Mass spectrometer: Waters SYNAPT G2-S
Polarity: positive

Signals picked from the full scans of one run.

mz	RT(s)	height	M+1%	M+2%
225.106	861	2.7e2	-	-
139.909	861	2.2e2	-	-
693.553	863	4.8e2	88	-
731.547	863	4.8e2	-	-
703.513	863	4.6e2	-	-
174.932	863	3.8e2	-	-
905.764	863	3.8e2	-	-
427.289	863	3.2e2	-	-
565.376	863	3.1e2	-	-
213.107	863	3.1e2	-	-
597.248	863	3.1e2	-	-
134.997	863	2.8e2	-	-
693.522	863	2.7e2	-	-
523.208	863	2.6e2	-	-
219.133	865	4.7e2	-	-
216.833	865	4.4e2	-	-
158.090	865	4.1e2	-	-
748.585	865	3.6e2	-	-
218.149	865	3.3e2	-	-
191.100	865	3.3e2	-	-
485.312	865	2.7e2	-	-
169.103	865	2.5e2	-	-
603.545	865	2.3e2	-	-
490.227	865	2.3e2	-	-
455.344	865	2.0e2	-	-
577.462	866	3.7e2	-	-
610.204	866	3.0e2	-	-
106.943	866	3.0e2	-	-
226.949	866	2.9e2	-	-
191.088	866	2.8e2	-	-
94.059	866	2.8e2	-	-
597.099	866	2.8e2	-	-
663.485	868	4.1e2	-	-
200.857	868	3.2e2	-	-
1021.267	868	2.6e2	-	-
327.199	868	2.0e2	-	-
156.037	872	3.6e2	-	-
199.145	872	1.8e2	-	-
104.947	877	4.3e2	-	-
503.219	877	3.7e2	-	-
273.166	877	2.3e2	-	-
519.195	877	2.1e2	-	-
112.960	879	4.2e2	-	-
313.907	879	3.5e2	-	-
93.967	881	2.8e2	-	-
173.072	885	2.9e2	-	-
157.078	888	2.6e2	-	-
179.058	889	1.8e2	-	-
